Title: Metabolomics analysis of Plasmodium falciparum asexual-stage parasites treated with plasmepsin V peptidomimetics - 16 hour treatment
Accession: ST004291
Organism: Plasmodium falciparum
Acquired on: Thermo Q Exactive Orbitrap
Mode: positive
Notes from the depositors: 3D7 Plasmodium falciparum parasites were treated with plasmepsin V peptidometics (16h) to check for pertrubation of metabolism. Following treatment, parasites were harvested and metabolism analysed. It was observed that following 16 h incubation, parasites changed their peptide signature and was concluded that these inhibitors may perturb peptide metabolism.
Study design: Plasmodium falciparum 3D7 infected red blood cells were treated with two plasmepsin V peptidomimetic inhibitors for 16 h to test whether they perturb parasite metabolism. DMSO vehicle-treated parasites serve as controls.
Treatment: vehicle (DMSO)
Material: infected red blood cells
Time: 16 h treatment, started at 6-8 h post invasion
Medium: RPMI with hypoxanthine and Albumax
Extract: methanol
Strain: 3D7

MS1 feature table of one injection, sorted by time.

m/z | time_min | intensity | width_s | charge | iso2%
95.279 | 3.65 | 4.1e4 | 8 | - | -
95.503 | 3.65 | 3.9e4 | 7 | - | -
866.585 | 3.65 | 3.8e4 | 6 | - | -
906.599 | 3.66 | 2.0e5 | 8 | - | -
887.560 | 3.66 | 2.0e5 | 9 | 1 | -
213.098 | 3.66 | 1.6e5 | 23 | - | -
741.443 | 3.66 | 1.1e5 | 13 | - | -
95.167 | 3.66 | 1.1e5 | 4 | - | -
87.840 | 3.66 | 1.0e5 | 9 | - | -
721.474 | 3.66 | 9.7e4 | 10 | - | -
930.601 | 3.66 | 5.5e4 | 7 | - | -
876.557 | 3.68 | 2.2e5 | 12 | 1 | -
763.527 | 3.68 | 1.9e5 | 13 | - | -
772.520 | 3.68 | 1.9e5 | 7 | - | -
798.526 | 3.68 | 1.8e5 | 13 | - | -
697.476 | 3.68 | 1.7e5 | 12 | - | -
852.556 | 3.68 | 1.6e5 | 6 | - | -
799.539 | 3.68 | 1.6e5 | 11 | - | -
578.522 | 3.68 | 1.4e5 | 6 | - | -
659.543 | 3.68 | 1.4e5 | 6 | - | -
905.505 | 3.68 | 1.1e5 | 11 | - | -
601.518 | 3.68 | 1.1e5 | 7 | - | -
604.537 | 3.68 | 9.3e4 | 6 | - | -
87.838 | 3.68 | 4.0e4 | 10 | - | -
882.605 | 3.69 | 2.3e5 | 8 | - | -
313.274 | 3.69 | 6.3e4 | 6 | - | -
686.570 | 3.71 | 2.9e5 | 5 | - | -
87.062 | 3.71 | 2.2e5 | 8 | - | -
647.458 | 3.71 | 1.6e5 | 7 | - | -
800.551 | 3.71 | 1.6e5 | 8 | - | -
586.540 | 3.72 | 2.4e5 | 5 | - | -
617.510 | 3.72 | 2.4e5 | 6 | - | -
643.527 | 3.72 | 2.0e5 | 6 | - | -
697.364 | 3.72 | 2.0e5 | 10 | - | -
688.582 | 3.72 | 2.0e5 | 8 | - | -
664.585 | 3.72 | 1.7e5 | 4 | - | -
339.289 | 3.72 | 1.5e5 | 4 | - | -
89.618 | 3.72 | 1.4e5 | 3 | - | -
90.391 | 3.72 | 8.1e4 | 10 | - | -
665.511 | 3.72 | 7.4e4 | 4 | - | -
628.602 | 3.74 | 2.9e5 | 6 | - | -
632.524 | 3.74 | 2.7e5 | 9 | 1 | -
566.551 | 3.74 | 2.4e5 | 6 | - | -
839.630 | 3.74 | 2.2e5 | 6 | - | -
87.287 | 3.74 | 2.0e5 | 4 | - | -
669.333 | 3.74 | 1.9e5 | 8 | - | -
90.177 | 3.74 | 1.0e5 | 6 | - | -
644.599 | 3.74 | 7.3e4 | 5 | - | -
822.633 | 3.75 | 3.0e5 | 7 | - | -
630.618 | 3.75 | 2.8e5 | 10 | - | -
955.755 | 3.75 | 1.4e5 | 6 | - | -
87.734 | 3.75 | 1.3e5 | 15 | - | -
622.609 | 3.75 | 1.2e5 | 8 | - | -
536.164 | 3.75 | 1.1e5 | 11 | - | -
86.726 | 3.75 | 1.0e5 | 9 | - | -
610.183 | 3.75 | 8.6e4 | 5 | - | -
89.729 | 3.77 | 9.6e4 | 6 | - | -
634.611 | 3.77 | 8.4e4 | 8 | - | -
820.617 | 3.78 | 2.9e5 | 6 | - | -
90.178 | 3.78 | 2.4e5 | 8 | - | -
447.383 | 3.78 | 1.3e5 | 6 | - | -
90.290 | 3.78 | 1.1e5 | 14 | - | -
189.640 | 3.80 | 1.1e5 | 17 | - | -
86.727 | 3.81 | 2.6e5 | 10 | - | -
90.409 | 3.83 | 2.1e5 | 7 | - | -
144.982 | 3.84 | 2.8e5 | 7 | - | -
89.730 | 3.84 | 1.2e5 | 5 | - | -
89.954 | 3.86 | 1.3e5 | 15 | - | -
360.289 | 3.86 | 1.3e5 | 5 | - | -
87.735 | 3.87 | 2.6e5 | 17 | - | -
190.144 | 3.87 | 2.6e5 | 13 | - | -
89.618 | 3.89 | 3.1e5 | 9 | - | -
86.839 | 3.89 | 9.1e4 | 11 | - | -
90.520 | 3.90 | 1.3e5 | 10 | - | -
727.545 | 3.90 | 1.1e5 | 5 | - | -
745.600 | 3.92 | 2.8e5 | 16 | - | -
336.289 | 3.92 | 2.6e5 | 5 | - | -
815.627 | 3.92 | 1.6e5 | 12 | - | -
189.892 | 3.94 | 1.3e5 | 18 | - | -
757.618 | 3.95 | 2.9e5 | 18 | - | -
184.067 | 3.95 | 2.7e5 | 12 | - | -
184.075 | 3.95 | 2.4e5 | 37 | - | -
86.728 | 3.97 | 2.0e5 | 8 | - | -
90.633 | 3.97 | 9.6e4 | 9 | - | -
614.587 | 4.00 | 2.8e5 | 6 | - | -
788.505 | 4.00 | 2.4e5 | 9 | - | -
689.133 | 4.01 | 2.6e5 | 6 | - | -
645.903 | 4.03 | 3.0e5 | 17 | - | -
700.661 | 4.03 | 2.6e5 | 11 | - | -
730.459 | 4.04 | 2.0e5 | 7 | - | -
873.666 | 4.07 | 3.0e5 | 6 | - | -
670.757 | 4.07 | 2.1e5 | 8 | - | -
813.547 | 4.07 | 2.0e5 | 33 | - | -
636.799 | 4.09 | 2.6e5 | 23 | - | -
762.507 | 4.10 | 2.5e5 | 21 | - | -
672.121 | 4.12 | 2.9e5 | 6 | - | -
661.527 | 4.12 | 2.8e5 | 15 | - | -
677.551 | 4.12 | 2.1e5 | 16 | - | -
763.918 | 4.12 | 1.7e5 | 11 | - | -
824.387 | 4.13 | 2.3e5 | 8 | - | -
